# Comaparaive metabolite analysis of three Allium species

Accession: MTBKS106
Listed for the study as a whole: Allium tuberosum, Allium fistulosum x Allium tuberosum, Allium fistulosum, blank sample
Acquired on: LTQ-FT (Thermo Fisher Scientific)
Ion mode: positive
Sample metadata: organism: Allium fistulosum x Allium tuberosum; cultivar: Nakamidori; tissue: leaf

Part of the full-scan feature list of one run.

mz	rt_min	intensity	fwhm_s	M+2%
859.271	26.54	4.0e4	8	-
668.242	26.54	3.6e4	6	-
223.064	26.54	3.0e4	32	-
807.413	26.54	2.7e4	8	-
1214.591	26.54	2.5e4	11	-
807.214	26.54	2.4e4	9	-
242.074	26.54	2.1e4	77	-
808.230	26.54	1.6e4	15	-
529.137	26.57	6.3e4	8	-
492.244	26.57	4.8e4	8	-
823.342	26.57	3.8e4	9	-
807.383	26.59	8.3e4	14	-
198.185	26.59	2.2e4	20	-
411.061	26.62	2.6e4	6	-
376.042	26.64	4.6e4	117	-
241.075	26.67	1.0e5	10	-
960.393	26.67	8.9e4	11	-
987.353	26.67	4.6e4	9	-
419.191	26.67	2.2e4	32	-
610.295	26.70	2.9e4	49	-
241.075	26.73	1.2e5	9	-
224.186	26.73	1.1e5	8	-
960.367	26.73	1.8e4	9	-
377.041	26.77	6.4e4	145	-
207.159	26.77	4.4e4	11	-
810.375	26.83	4.3e4	87	-
558.585	26.83	3.1e4	24	-
541.280	26.83	2.5e4	37	-
391.284	26.83	2.1e4	52	-
810.934	26.86	4.4e4	42	-
378.039	26.86	3.5e4	55	-
1145.444	26.86	2.6e4	20	-
235.176	26.86	1.7e4	23	-
224.012	26.89	7.5e4	33	-
1175.456	26.92	6.1e4	8	-
223.064	26.92	3.0e4	17	-
628.195	26.92	1.9e4	19	-
951.386	26.92	1.9e4	9	-
301.042	26.95	3.7e4	10	-
879.868	26.95	3.2e4	10	-
807.380	26.95	3.2e4	13	-
807.329	26.98	1.2e5	13	-
431.136	26.98	8.0e4	10	-
224.012	26.98	6.8e4	11	-
376.042	26.98	4.3e4	32	-
861.263	26.98	3.6e4	11	-
582.233	26.98	3.5e4	11	-
893.345	27.01	5.6e4	8	-
1146.445	27.01	2.4e4	19	-
142.097	27.05	4.6e4	38	-
540.947	27.05	4.5e4	51	-
351.141	27.05	4.3e4	7	-
949.371	27.11	6.3e4	7	-
243.072	27.11	1.9e4	15	-
359.742	27.11	1.8e4	9	-
647.768	27.14	4.3e4	11	-
486.085	27.14	2.5e4	7	-
317.090	27.14	1.6e4	13	-
224.012	27.20	7.6e4	54	-
282.101	27.20	7.1e4	15	-
578.311	27.20	1.9e4	43	-
540.612	27.23	5.4e4	169	-
249.206	27.23	3.9e4	279	-
811.376	27.26	2.4e4	8	-
554.175	27.30	1.7e4	42	-
807.346	27.34	8.3e4	9	-
798.340	27.34	7.9e4	9	-
905.824	27.37	5.2e4	13	-
142.098	27.37	4.6e4	9	-
301.042	27.37	3.2e4	9	-
541.282	27.37	3.2e4	38	-
586.323	27.37	1.9e4	15	-
282.102	27.41	6.1e4	16	-
301.042	27.45	5.0e4	9	-
142.097	27.49	5.0e4	21	-
224.012	27.52	7.6e4	19	-
1103.702	27.52	2.2e4	54	-
554.175	27.52	1.9e4	11	-
316.092	27.56	1.9e4	43	-
236.184	27.63	5.7e4	116	-
810.933	27.63	4.0e4	23	-
185.012	27.63	2.7e4	12	-
818.412	27.63	2.0e4	14	-
344.149	27.66	4.7e4	12	-
630.311	27.69	3.0e4	8	-
376.042	27.73	3.9e4	27	-
242.074	27.73	3.1e4	68	-
419.441	27.73	1.6e4	14	-
451.649	27.80	6.4e4	8	-
142.097	27.83	4.5e4	20	-
907.330	27.86	2.5e4	5	-
283.100	27.86	1.6e4	13	-
223.064	27.89	2.9e4	23	-
558.586	27.92	2.9e4	71	-
442.644	27.92	2.0e4	9	-
609.310	27.92	1.7e4	87	-
789.351	27.95	3.1e4	11	-
789.293	27.95	2.2e4	12	-
1103.323	28.00	2.4e4	25	-
359.744	28.00	1.8e4	12	-
227.983	28.00	1.6e4	30	-
266.233	28.03	4.0e4	142	-
221.066	28.03	3.3e4	14	-
1102.602	28.09	4.8e4	23	-
893.467	28.09	2.5e4	20	-
539.624	28.09	1.8e4	14	-
1102.853	28.12	1.0e5	25	-
269.808	28.12	1.9e4	16	-
391.284	28.12	1.7e4	24	-
1103.573	28.15	2.2e4	9	-
518.058	28.21	4.7e4	9	-
382.029	28.21	2.3e4	46	-
419.190	28.21	2.1e4	9	-
1495.692	28.21	1.9e4	7	-
269.813	28.21	1.8e4	14	-
818.913	28.24	1.7e4	14	-
447.186	28.27	2.9e4	12	-
376.042	28.30	4.2e4	14	-
541.281	28.30	2.1e4	24	-
344.144	28.33	3.7e4	13	-
951.387	28.35	6.0e4	10	-
444.074	28.35	5.5e4	8	-
982.486	28.35	2.7e4	7	-
719.180	28.35	2.3e4	10	-
475.181	28.35	2.2e4	8	-
681.580	28.35	1.8e4	12	-
952.422	28.38	1.2e5	12	-
142.097	28.38	4.2e4	31	-
223.064	28.38	3.3e4	30	-
1123.676	28.38	3.3e4	28	-
308.001	28.38	1.9e4	23	-
317.090	28.41	2.2e4	52	-
224.012	28.44	7.6e4	10	-
1119.725	28.44	4.6e4	346	-
1103.702	28.44	2.1e4	46	-
380.036	28.44	1.8e4	54	-
227.983	28.44	1.6e4	14	-
529.148	28.47	3.8e4	9	-
243.071	28.47	3.0e4	56	-
488.121	28.47	3.0e4	11	-
789.334	28.50	7.0e4	9	-
807.344	28.50	2.9e4	7	-
309.997	28.50	2.0e4	38	-
1118.723	28.52	6.7e4	258	-
236.185	28.52	4.4e4	12	-
595.145	28.52	3.7e4	7	-
239.212	28.52	1.8e4	48	-
947.373	28.56	8.9e4	10	-
142.097	28.56	3.7e4	15	-
974.835	28.56	2.6e4	10	-
346.258	28.56	2.4e4	8	-
195.088	28.56	1.6e4	21	-
487.217	28.59	7.1e4	8	-
540.947	28.63	5.8e4	76	-
241.076	28.63	2.5e4	14	-
382.029	28.63	1.6e4	30	-
378.025	28.69	2.4e4	75	-
818.412	28.69	2.2e4	43	-
598.228	28.69	1.9e4	13	-
810.399	28.73	8.4e4	347	-
142.097	28.73	4.7e4	27	-
458.657	28.76	5.9e4	5	-
541.281	28.76	2.4e4	11	-
875.278	28.76	2.3e4	11	-
822.383	28.76	1.6e4	13	-
479.170	28.79	4.0e4	7	-
810.343	28.82	1.9e4	27	-
317.090	28.85	1.7e4	23	-
223.064	28.88	3.8e4	71	-
198.185	28.94	1.7e4	119	-
661.358	28.98	6.2e4	10	-
1188.459	28.98	4.3e4	6	-
283.100	28.98	1.7e4	61	-
540.612	29.01	6.0e4	83	-
264.090	29.04	2.7e4	47	-
539.618	29.04	2.4e4	45	-
818.912	29.04	1.8e4	42	-
609.261	29.08	5.6e4	25	-
539.624	29.08	2.4e4	29	-
419.191	29.08	2.2e4	23	-
812.419	29.11	2.5e4	28	-
359.741	29.11	1.9e4	27	-
628.194	29.11	1.6e4	17	-
224.012	29.14	8.8e4	33	-
558.920	29.14	3.1e4	50	-
789.333	29.18	9.9e4	10	-
266.232	29.18	3.7e4	96	-
534.052	29.18	3.3e4	55	-
382.029	29.18	2.0e4	52	-
195.088	29.18	1.7e4	48	-
610.294	29.21	3.1e4	130	-
505.099	29.21	2.2e4	46	-
347.085	29.24	3.1e4	87	-
580.217	29.24	2.2e4	7	-
419.441	29.24	1.6e4	9	-
142.097	29.27	3.7e4	7	-
558.585	29.27	3.0e4	74	-
703.285	29.30	6.1e4	9	-
316.092	29.30	3.8e4	88	-
745.296	29.33	6.5e4	10	-
308.000	29.33	2.4e4	28	-
608.071	29.33	1.6e4	29	-
282.101	29.37	9.4e4	125	-
1301.490	29.37	3.9e4	10	-
224.012	29.40	9.4e4	18	-
1273.528	29.40	8.5e4	10	-
1300.989	29.40	5.6e4	8	-
242.074	29.40	3.3e4	86	-
1120.729	29.47	1.7e4	14	-
859.305	29.53	1.1e5	9	-
420.223	29.53	7.8e4	9	-
822.412	29.53	7.7e4	7	-
471.182	29.53	6.8e4	9	-
697.182	29.53	6.4e4	13	-
142.098	29.53	3.9e4	9	-
541.281	29.53	2.5e4	48	-
362.017	29.56	5.2e4	9	-
1011.508	29.56	4.6e4	17	-
1011.470	29.56	4.4e4	9	-
316.096	29.56	1.9e4	106	-
610.228	29.59	1.0e5	11	-
552.223	29.62	5.0e4	11	-
825.299	29.62	4.3e4	13	-
223.064	29.62	3.9e4	27	-
380.036	29.62	1.7e4	48	-
703.285	29.65	3.7e4	7	-
609.239	29.65	1.9e4	9	-
249.206	29.68	3.3e4	23	-
812.418	29.71	3.2e4	17	-
620.016	29.71	3.0e4	18	-
787.317	29.74	8.3e4	11	-
810.374	29.74	6.0e4	295	-
474.127	29.74	2.5e4	9	-
610.261	29.74	1.9e4	35	-
610.304	29.74	1.8e4	46	-
163.025	29.80	1.1e5	12	-
447.182	29.80	7.3e4	9	-
1000.009	29.80	7.1e4	9	-
469.353	29.80	5.3e4	44	-
595.133	29.80	4.9e4	9	-
204.048	29.80	2.9e4	12	-
325.034	29.83	2.9e4	10	-
163.023	29.86	1.0e5	19	-
469.964	29.86	9.1e4	16	-
618.020	29.88	1.0e5	21	-
810.875	29.88	5.1e4	127	-
303.976	29.88	3.0e4	25	-
609.260	29.91	6.2e4	66	-
609.289	29.94	8.9e4	18	-
497.029	29.97	5.6e4	32	-
643.275	29.97	4.7e4	7	-
282.101	30.03	9.2e4	53	-
541.281	30.03	2.9e4	14	-
818.411	30.03	2.0e4	46	-
539.620	30.06	2.0e4	10	-
163.025	30.09	9.0e4	7	-
798.339	30.09	6.6e4	11	-
966.438	30.09	4.4e4	9	-
661.357	30.09	2.5e4	7	-
419.190	30.09	2.0e4	14	-
378.029	30.09	1.6e4	25	-
825.801	30.12	2.4e4	10	-
283.100	30.12	1.6e4	32	-
282.102	30.15	8.2e4	9	-
242.074	30.21	3.9e4	57	-
581.186	30.21	3.3e4	9	-
269.808	30.24	1.6e4	21	-
1147.091	30.27	1.8e4	9	-
480.157	30.27	1.7e4	27	-
163.025	30.30	7.5e4	12	-
142.097	30.30	3.3e4	12	-
269.810	30.30	2.1e4	42	-
539.626	30.30	2.1e4	41	-
611.167	30.36	1.6e4	46	-
224.186	30.42	1.7e4	14	-
610.259	30.45	1.7e4	23	-
142.097	30.48	3.6e4	20	-
378.026	30.48	2.5e4	128	-
818.913	30.48	2.1e4	23	-
540.612	30.54	5.9e4	89	-
163.025	30.54	4.5e4	13	-
224.012	30.57	1.0e5	21	-
316.092	30.60	4.8e4	78	-
463.130	30.60	3.9e4	71	-
819.344	30.60	3.3e4	9	-
249.206	30.60	3.1e4	46	-
359.740	30.60	1.8e4	39	-
554.175	30.60	1.7e4	30	-
223.065	30.63	2.3e4	10	-
332.279	30.66	5.9e4	7	-
163.025	30.66	4.4e4	33	-
500.157	30.69	7.1e4	9	-
539.616	30.69	2.2e4	43	-
269.812	30.71	2.0e4	18	-
282.101	30.74	1.1e5	30	-
953.402	30.74	4.5e4	9	-
243.071	30.74	3.7e4	87	-
224.012	30.77	9.4e4	11	-
359.749	30.77	2.2e4	50	-
419.441	30.77	2.1e4	18	-
798.339	30.80	6.6e4	9	-
558.585	30.80	3.2e4	45	-
249.206	30.80	2.6e4	12	-
391.284	30.83	1.7e4	66	-
685.275	30.87	6.8e4	9	-
283.100	30.87	1.8e4	28	-
699.210	30.89	5.6e4	10	-
142.097	30.89	3.9e4	23	-
419.191	30.92	2.7e4	16	-
818.914	30.95	2.4e4	17	-
224.012	30.98	9.9e4	18	-
282.101	30.98	9.6e4	10	-
266.233	30.98	3.5e4	75	-
249.206	31.01	3.0e4	23	-
358.165	31.04	7.7e4	14	-
244.191	31.04	2.8e4	7	-
317.090	31.04	2.7e4	77	-
377.041	31.07	6.7e4	142	-
163.025	31.07	2.3e4	43	-
685.275	31.10	1.2e5	9	-
643.276	31.10	3.1e4	9	-
359.749	31.10	2.2e4	26	-
540.947	31.16	5.7e4	144	-
142.097	31.16	4.3e4	16	-
376.032	31.16	2.0e4	116	-
269.810	31.16	2.0e4	22	-
818.413	31.16	2.0e4	81	-
789.333	31.19	9.1e4	9	-
376.043	31.19	4.2e4	16	-
505.099	31.19	3.1e4	106	-
558.919	31.19	2.7e4	52	-
699.211	31.22	3.1e4	9	-
282.101	31.25	1.1e5	35	-
236.184	31.25	5.3e4	70	-
332.280	31.25	4.2e4	15	-
224.012	31.28	1.0e5	18	-
235.183	31.28	3.5e4	11	-
223.065	31.28	2.7e4	11	-
376.032	31.28	2.2e4	29	-
269.812	31.28	1.8e4	29	-
1193.004	31.28	1.8e4	20	-
419.191	31.31	2.5e4	13	-
566.168	31.34	2.0e4	8	-
628.194	31.34	1.8e4	22	-
283.100	31.34	1.6e4	29	-
242.074	31.37	3.9e4	40	-
264.090	31.37	3.7e4	82	-
561.231	31.37	2.6e4	9	-
539.618	31.37	2.2e4	27	-
540.612	31.41	5.3e4	11	-
327.057	31.41	4.4e4	11	-
810.844	31.41	1.7e4	29	-
198.185	31.44	1.8e4	31	-
347.085	31.46	3.0e4	31	-
382.029	31.46	2.2e4	25	-
612.255	31.49	4.6e4	11	-
778.307	31.49	3.2e4	12	-
142.097	31.52	4.5e4	32	-
309.998	31.52	1.6e4	46	-
378.043	31.52	1.6e4	74	-
558.585	31.55	3.1e4	31	-
315.096	31.55	2.7e4	22	-
578.311	31.58	2.9e4	25	-
243.071	31.61	4.2e4	40	-
330.264	31.61	1.9e4	13	-
534.052	31.64	4.3e4	100	-
608.071	31.64	2.6e4	101	-
411.113	31.70	7.4e4	9	-
475.160	31.70	4.8e4	11	-
242.074	31.70	3.7e4	20	-
688.191	31.70	2.6e4	9	-
269.814	31.70	2.1e4	13	-
393.103	31.74	8.4e4	9	-
377.041	31.74	6.4e4	66	-
647.163	31.74	6.1e4	9	-
332.279	31.80	1.0e5	11	-
163.024	31.80	4.8e4	11	-
382.029	31.80	2.3e4	74	-
204.051	31.85	6.6e4	7	-
303.976	31.85	2.7e4	16	-
163.023	31.85	1.7e4	29	-
242.077	31.85	1.6e4	42	-
523.238	31.91	8.0e4	11	-
577.158	31.91	6.7e4	9	-
540.265	31.91	5.4e4	7	-
468.076	31.91	2.4e4	33	-
618.183	31.91	2.3e4	9	-
578.311	31.91	2.2e4	12	-
442.337	31.91	2.0e4	25	-
211.028	31.94	1.0e5	11	-
618.020	31.94	6.8e4	13	-
236.184	31.94	5.1e4	23	-
252.054	31.94	4.9e4	7	-
163.025	31.94	4.2e4	14	-
589.067	31.94	2.6e4	7	-
351.979	31.94	2.5e4	13	-
497.029	31.97	6.9e4	35	-
469.964	31.97	2.6e4	5	-
348.973	32.06	1.7e4	30	-
579.118	32.09	1.7e4	15	-
